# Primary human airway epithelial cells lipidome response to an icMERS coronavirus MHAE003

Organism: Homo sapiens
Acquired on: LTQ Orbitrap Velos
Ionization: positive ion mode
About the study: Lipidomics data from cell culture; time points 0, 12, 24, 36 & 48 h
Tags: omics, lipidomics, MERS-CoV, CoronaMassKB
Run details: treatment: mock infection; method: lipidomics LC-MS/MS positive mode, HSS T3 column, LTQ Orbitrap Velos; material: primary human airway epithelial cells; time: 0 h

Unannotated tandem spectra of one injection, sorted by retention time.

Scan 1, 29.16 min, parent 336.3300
TALL [above 33% of base peak]	194.2414 / 220.2348 / 300.7941
MEDIUM [8-33%]	161.1613 / 276.3265

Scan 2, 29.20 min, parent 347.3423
TALL [above 33% of base peak]	133.0120 / 135.1668 / 143.1772 / 163.1411 / 165.1989 / 203.2550 / 231.2758 / 277.2746 / 302.8721
MEDIUM [8-33%]	237.0629 / 278.1813 / 287.2808

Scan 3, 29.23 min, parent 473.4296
TALL [above 33% of base peak]	417.4290 / 456.4555
MEDIUM [8-33%]	237.2847 / 347.4132 / 410.3989 / 413.3957 / 415.3775 / 418.4783 / 438.6832
SHORT [below 8%]	279.0502 / 287.3539 / 309.3430 / 340.6798 / 378.7769 / 389.4663 / 394.3222 / 401.3770 / 427.5181 / 464.4692

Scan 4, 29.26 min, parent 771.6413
TALL [above 33% of base peak]	630.8140 / 753.7737
MEDIUM [8-33%]	473.3853 / 487.4793 / 572.8168 / 586.7171 / 599.7209 / 629.3635 / 673.7673 / 679.7935 / 711.8173 / 712.7281 / 713.9047 / 726.6968 / 733.2428 / 735.7146 / 754.7408 / 760.3354
SHORT [below 8%]	671.3423 / 683.6493 / 744.1782 / 762.9534

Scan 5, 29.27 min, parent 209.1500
TALL [above 33% of base peak]	173.1575 / 191.2117
MEDIUM [8-33%]	149.1112 / 192.2325
SHORT [below 8%]	81.1061 / 95.1300 / 107.1368 / 147.1910 / 166.1147 / 167.1211

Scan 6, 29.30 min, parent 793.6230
TALL [above 33% of base peak]	775.7422
MEDIUM [8-33%]	455.4319 / 537.6609 / 606.7535 / 608.8123 / 621.6049 / 695.5731 / 708.5796 / 719.9092 / 726.6389 / 733.5394 / 734.5656 / 761.7496 / 776.8571
SHORT [below 8%]	409.4560 / 459.4659 / 509.5402 / 525.0587 / 607.8658 / 609.5853 / 612.7649 / 735.7200

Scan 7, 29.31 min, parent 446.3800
TALL [above 33% of base peak]	383.4224 / 429.5129 / 430.2434
MEDIUM [8-33%]	209.2081 / 320.3773 / 372.3332 / 386.3105 / 390.2620 / 401.4283
SHORT [below 8%]	181.1452 / 236.8146 / 302.3787 / 327.7737 / 328.6820 / 330.7046 / 341.4146 / 342.2334 / 365.4507 / 375.2746 / 376.3564 / 387.4289 / 409.4930

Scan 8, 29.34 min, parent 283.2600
TALL [above 33% of base peak]	265.3335
MEDIUM [8-33%]	199.2553
SHORT [below 8%]	171.2039 / 185.1977 / 213.2693 / 227.2400

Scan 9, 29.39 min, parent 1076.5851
TALL [above 33% of base peak]	1059.7837
MEDIUM [8-33%]	625.5345 / 741.5970 / 759.5826 / 909.7069 / 1003.8043 / 1041.7338 / 1058.7565
SHORT [below 8%]	341.3436 / 475.4291 / 569.4095 / 609.5180 / 611.5579 / 755.7424 / 775.6760 / 947.7810

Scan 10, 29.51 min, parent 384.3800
TALL [above 33% of base peak]	367.4467
MEDIUM [8-33%]	175.2065 / 324.3746 / 328.1340 / 337.3567 / 338.3779
SHORT [below 8%]	151.2001 / 251.3082 / 258.2640 / 296.3350 / 325.3799

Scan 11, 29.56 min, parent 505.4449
TALL [above 33% of base peak]	393.4833
MEDIUM [8-33%]	281.3272
SHORT [below 8%]	394.2080 / 487.5666

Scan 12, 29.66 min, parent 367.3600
TALL [above 33% of base peak]	349.4240
MEDIUM [8-33%]	109.0985 / 123.1219 / 151.1718 / 193.1790 / 227.2781 / 325.2487
SHORT [below 8%]	191.2202 / 212.2667 / 254.2742 / 293.3268 / 307.3439 / 309.3300 / 323.3650

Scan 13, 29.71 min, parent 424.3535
TALL [above 33% of base peak]	406.4883 / 407.4239
MEDIUM [8-33%]	140.1698 / 312.3536 / 368.3666 / 378.4109 / 388.3936
SHORT [below 8%]	364.4507 / 366.4341 / 367.3940

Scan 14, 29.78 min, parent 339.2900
TALL [above 33% of base peak]	321.3984
MEDIUM [8-33%]	109.1188 / 177.2018 / 322.3330
SHORT [below 8%]	137.1671 / 151.1818 / 247.2989 / 269.3334 / 279.3256 / 283.3468 / 293.3432

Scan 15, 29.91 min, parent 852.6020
TALL [above 33% of base peak]	199.2239 / 835.8208
MEDIUM [8-33%]	199.8579 / 459.4771 / 487.5204 / 834.8911

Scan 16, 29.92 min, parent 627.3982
TALL [above 33% of base peak]	227.2002 / 228.2037
MEDIUM [8-33%]	133.0860 / 199.1690 / 229.2060 / 255.2323
SHORT [below 8%]	95.0857 / 256.2336 / 259.9692 / 454.8359 / 540.0684

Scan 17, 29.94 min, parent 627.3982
TALL [above 33% of base peak]	227.2454 / 609.4814 / 610.4659
MEDIUM [8-33%]	255.2114 / 387.1558 / 447.6522 / 475.5439 / 479.4860 / 481.4950 / 497.4590 / 514.5576 / 521.6611 / 539.6529 / 551.6536 / 553.5161 / 564.5277 / 565.4031 / 567.5118 / 569.6071 / 591.5377 / 595.6310 / 618.8071

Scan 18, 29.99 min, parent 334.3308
TALL [above 33% of base peak]	150.9904 / 318.1028
MEDIUM [8-33%]	198.1914 / 219.0759 / 220.1279 / 249.2193 / 276.2247 / 298.6756 / 300.1679

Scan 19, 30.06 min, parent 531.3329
TALL [above 33% of base peak]	475.2600
MEDIUM [8-33%]	309.1610 / 441.2550
SHORT [below 8%]	401.1859 / 418.2923 / 419.1979 / 443.2343

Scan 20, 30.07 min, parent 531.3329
TALL [above 33% of base peak]	475.4180
MEDIUM [8-33%]	513.5856
SHORT [below 8%]	418.4750 / 441.3440

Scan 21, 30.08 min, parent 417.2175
TALL [above 33% of base peak]	361.2845
MEDIUM [8-33%]	361.9174 / 363.3396 / 375.3029 / 399.4798
SHORT [below 8%]	305.2683 / 319.2716

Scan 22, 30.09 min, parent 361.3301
TALL [above 33% of base peak]	263.0466 / 305.0935
MEDIUM [8-33%]	101.0598 / 119.0703 / 137.0808 / 251.0468 / 307.1091 / 319.1090
SHORT [below 8%]	97.1011

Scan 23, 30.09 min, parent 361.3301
TALL [above 33% of base peak]	119.0716 / 137.1245 / 305.1949
MEDIUM [8-33%]	101.0785 / 225.2711 / 287.2852 / 306.2830 / 307.2460 / 319.2857 / 325.4008
SHORT [below 8%]	263.1450

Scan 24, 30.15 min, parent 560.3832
TALL [above 33% of base peak]	473.4349 / 541.7895 / 542.5394 / 543.5128
MEDIUM [8-33%]	497.5864 / 500.5900 / 514.0144 / 515.6530 / 516.5947 / 525.2729 / 551.8016
SHORT [below 8%]	197.2303 / 339.3298 / 384.4713 / 417.4812 / 441.3712 / 442.5323 / 458.4917 / 479.5445 / 483.5452 / 514.6208 / 532.8892

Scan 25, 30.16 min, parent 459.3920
TALL [above 33% of base peak]	403.4127 / 441.4846 / 442.4989
MEDIUM [8-33%]	333.4031 / 399.2618
SHORT [below 8%]	329.3722 / 375.4196 / 385.4148 / 401.4070 / 405.2383 / 415.4520

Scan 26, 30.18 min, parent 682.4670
TALL [above 33% of base peak]	210.1628
MEDIUM [8-33%]	670.9314
SHORT [below 8%]	210.7856

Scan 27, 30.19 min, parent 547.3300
TALL [above 33% of base peak]	529.5746 / 530.4415
MEDIUM [8-33%]	269.2991 / 473.5260 / 474.5072 / 487.5201 / 489.4854 / 501.5537 / 502.6707 / 511.4815 / 528.7356
SHORT [below 8%]	293.2624 / 302.2935 / 431.2981 / 461.7036 / 484.5204 / 485.4392 / 491.5133 / 515.6130

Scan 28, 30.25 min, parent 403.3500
TALL [above 33% of base peak]	385.3372 / 403.3491
SHORT [below 8%]	367.3253

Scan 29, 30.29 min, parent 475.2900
TALL [above 33% of base peak]	419.2247
MEDIUM [8-33%]	362.1591 / 363.1616 / 418.2215 / 475.2868

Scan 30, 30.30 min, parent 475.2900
TALL [above 33% of base peak]	418.3847 / 419.3390 / 458.4640
SHORT [below 8%]	417.3634 / 457.5169

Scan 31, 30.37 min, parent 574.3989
TALL [above 33% of base peak]	473.5444 / 516.6007 / 555.8187 / 556.6890 / 557.5611
MEDIUM [8-33%]	356.6826 / 441.2876 / 462.6905 / 475.5624 / 485.8624 / 497.5999 / 511.6131 / 513.6107 / 514.5605 / 517.6599 / 518.9391 / 528.6774 / 529.5179 / 531.5118 / 538.7144 / 539.6206 / 565.1422

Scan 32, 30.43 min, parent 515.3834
TALL [above 33% of base peak]	459.4292 / 497.4961
MEDIUM [8-33%]	455.5540 / 457.3825 / 471.5025 / 473.4117 / 496.6980 / 498.4713
SHORT [below 8%]	311.1536 / 347.2141 / 389.3708 / 405.7006 / 417.4718 / 427.4388 / 441.4362 / 452.5372 / 456.5073 / 458.4708 / 470.4720 / 477.3992 / 499.4008 / 506.3289

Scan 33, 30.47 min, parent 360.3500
TALL [above 33% of base peak]	115.1578 / 305.2580
MEDIUM [8-33%]	85.1182 / 263.2508 / 307.3383 / 319.3718
SHORT [below 8%]	125.1185 / 127.1069

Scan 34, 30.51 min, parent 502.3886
TALL [above 33% of base peak]	457.5096 / 484.5744
MEDIUM [8-33%]	331.3643 / 439.4489 / 445.5290 / 446.4849 / 483.5356
SHORT [below 8%]	295.3612 / 390.6701 / 417.2861 / 444.7022 / 456.4845 / 458.4730 / 493.9244 / 496.3905

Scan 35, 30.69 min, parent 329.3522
TALL [above 33% of base peak]	217.1818 / 273.2721
MEDIUM [8-33%]	135.1438 / 175.1779 / 231.2463 / 245.2603 / 251.1967 / 253.2589 / 270.3373 / 283.0878 / 284.3470 / 293.3427 / 302.2356
SHORT [below 8%]	205.2439 / 209.2116 / 215.1563 / 217.9245 / 229.2759 / 264.2747

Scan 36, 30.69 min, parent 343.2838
TALL [above 33% of base peak]	101.0234 / 283.3192 / 325.3304
MEDIUM [8-33%]	106.9105 / 110.0062 / 135.9984 / 146.9842 / 155.0748 / 260.2823 / 326.6768

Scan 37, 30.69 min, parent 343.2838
TALL [above 33% of base peak]	119.1329 / 231.1953 / 325.3900
SHORT [below 8%]	93.1283 / 232.1310 / 269.3333 / 283.3530

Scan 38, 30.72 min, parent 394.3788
TALL [above 33% of base peak]	376.4139 / 377.3849
MEDIUM [8-33%]	152.1523 / 336.4099
SHORT [below 8%]	109.1087 / 123.1642 / 151.0294 / 324.2546 / 335.2768 / 338.3937 / 348.3757 / 350.3705 / 352.3490 / 362.4141

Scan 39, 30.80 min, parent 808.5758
TALL [above 33% of base peak]	791.7787
MEDIUM [8-33%]	459.5143 / 487.5859 / 749.7588 / 790.9490
SHORT [below 8%]	790.1035

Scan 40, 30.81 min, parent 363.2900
TALL [above 33% of base peak]	247.1676 / 307.2787
MEDIUM [8-33%]	149.0044 / 165.2033 / 195.2357 / 251.2722 / 319.3988
SHORT [below 8%]	167.2049 / 253.2949 / 257.3192

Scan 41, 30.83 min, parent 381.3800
TALL [above 33% of base peak]	325.3897 / 363.4253
MEDIUM [8-33%]	151.0385 / 237.2590 / 265.3222
SHORT [below 8%]	165.1946 / 179.2281 / 219.2613 / 322.3636 / 323.3635 / 364.4459

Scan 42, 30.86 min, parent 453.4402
TALL [above 33% of base peak]	435.4945 / 436.5186
MEDIUM [8-33%]	233.2916 / 393.4846 / 397.4778 / 407.4332 / 408.4276
SHORT [below 8%]	244.1502 / 297.3292 / 327.3336 / 331.3765 / 367.7422 / 395.3628 / 411.3347 / 425.7981

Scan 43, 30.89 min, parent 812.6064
TALL [above 33% of base peak]	199.2384 / 227.2455
MEDIUM [8-33%]	227.9397 / 725.6729 / 795.7748
SHORT [below 8%]	208.0473 / 331.2937 / 359.3878 / 605.7881 / 627.6862 / 714.7723 / 794.8448

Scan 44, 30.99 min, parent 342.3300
TALL [above 33% of base peak]	282.3152 / 300.3257 / 324.3261
SHORT [below 8%]	97.1016 / 111.1168 / 298.3111

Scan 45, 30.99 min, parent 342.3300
TALL [above 33% of base peak]	314.3499 / 325.3795
MEDIUM [8-33%]	187.1147 / 283.1451 / 286.3067 / 297.3536 / 301.3380 / 312.3900
SHORT [below 8%]	85.0997 / 111.1240 / 137.1750 / 230.2516 / 260.2372 / 263.2971 / 315.0534

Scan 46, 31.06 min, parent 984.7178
TALL [above 33% of base peak]	213.1482 / 309.2786
MEDIUM [8-33%]	199.1326 / 225.1480

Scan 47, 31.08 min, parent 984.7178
TALL [above 33% of base peak]	309.3600 / 935.8124
MEDIUM [8-33%]	213.2087 / 920.9705
SHORT [below 8%]	225.2602 / 310.2108 / 833.7019 / 966.8473

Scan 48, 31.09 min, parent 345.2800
TALL [above 33% of base peak]	201.1754
MEDIUM [8-33%]	219.1731 / 327.3502
SHORT [below 8%]	149.1207 / 173.1120

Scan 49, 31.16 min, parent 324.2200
TALL [above 33% of base peak]	279.2778 / 307.3474
MEDIUM [8-33%]	95.1250 / 113.0025 / 121.1040 / 183.2093 / 199.2567 / 252.3158 / 280.1736
SHORT [below 8%]	165.1608

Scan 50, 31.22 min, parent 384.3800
TALL [above 33% of base peak]	103.1221 / 209.2685 / 337.1876 / 367.3473
MEDIUM [8-33%]	310.6838 / 328.3448 / 342.4253 / 349.4153
SHORT [below 8%]	125.1301 / 228.7984 / 239.2788 / 280.0524 / 306.3094 / 320.6638 / 329.3302 / 331.7285

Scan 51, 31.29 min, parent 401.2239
TALL [above 33% of base peak]	345.3114
SHORT [below 8%]	346.3473

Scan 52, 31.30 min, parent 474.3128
TALL [above 33% of base peak]	195.1378 / 362.1879 / 418.2513
MEDIUM [8-33%]	306.1251 / 325.3096
SHORT [below 8%]	109.1012 / 151.1482 / 474.3138

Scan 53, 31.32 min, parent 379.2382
TALL [above 33% of base peak]	308.2945 / 361.4015
MEDIUM [8-33%]	309.2524 / 319.3060 / 321.3653 / 362.3971
SHORT [below 8%]	251.2845 / 277.3445 / 323.3464 / 337.3944

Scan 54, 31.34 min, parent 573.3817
TALL [above 33% of base peak]	461.6603 / 554.7545 / 555.5788 / 556.4359
MEDIUM [8-33%]	286.3567 / 457.7678 / 458.5314 / 474.5463 / 513.2951 / 514.3035 / 515.5302 / 516.6524 / 517.5058 / 527.5577 / 529.4981 / 537.9895 / 558.7397 / 564.3038
SHORT [below 8%]	203.2311 / 453.6583 / 485.5913 / 541.6624

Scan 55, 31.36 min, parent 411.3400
TALL [above 33% of base peak]	355.4116 / 393.4843
MEDIUM [8-33%]	217.2314 / 225.2293 / 299.3241 / 356.3786 / 369.2448 / 392.4827 / 394.4471
SHORT [below 8%]	285.2885 / 287.2960 / 298.6936 / 341.3068 / 351.3855 / 353.3899 / 379.4437

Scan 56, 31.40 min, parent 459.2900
TALL [above 33% of base peak]	403.2316
MEDIUM [8-33%]	402.2270 / 441.2547
SHORT [below 8%]	347.1406

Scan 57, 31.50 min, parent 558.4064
TALL [above 33% of base peak]	497.5026 / 515.5746 / 540.6041 / 541.5765
MEDIUM [8-33%]	457.4585 / 459.5093 / 495.5489 / 498.4718 / 500.5996 / 501.5831 / 502.5294 / 513.6090 / 539.7293
SHORT [below 8%]	516.8934 / 549.4898 / 550.1480

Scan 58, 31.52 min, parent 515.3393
TALL [above 33% of base peak]	459.2648
MEDIUM [8-33%]	403.2035 / 441.2542
SHORT [below 8%]	347.1427

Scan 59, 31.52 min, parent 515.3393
TALL [above 33% of base peak]	459.3897
MEDIUM [8-33%]	441.3990

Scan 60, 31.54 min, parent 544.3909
TALL [above 33% of base peak]	457.4764 / 526.5883
MEDIUM [8-33%]	227.2850 / 388.1615 / 481.6621 / 488.5245 / 494.3220 / 508.3842 / 509.5159 / 525.6248 / 527.5089 / 528.8123
SHORT [below 8%]	428.4639 / 452.8990 / 456.7628 / 465.6665 / 484.6748 / 485.7131 / 486.5094 / 487.5296 / 497.4992 / 501.5985

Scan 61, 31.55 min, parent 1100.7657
TALL [above 33% of base peak]	227.2218 / 1083.9332
MEDIUM [8-33%]	359.3738
SHORT [below 8%]	271.2868 / 857.7194

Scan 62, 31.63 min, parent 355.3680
TALL [above 33% of base peak]	176.2077
MEDIUM [8-33%]	97.0627 / 123.1156 / 125.1617 / 151.1037 / 211.2177 / 236.1791 / 237.2870 / 243.2466 / 245.2874 / 267.2695 / 268.1671 / 272.1414 / 278.9817 / 280.6900 / 283.3266 / 295.3591 / 314.1995 / 320.6551 / 323.3492

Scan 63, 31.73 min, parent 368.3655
TALL [above 33% of base peak]	340.3574
MEDIUM [8-33%]	295.2994
SHORT [below 8%]	95.0856 / 109.1013 / 323.3311 / 326.3415 / 350.3412
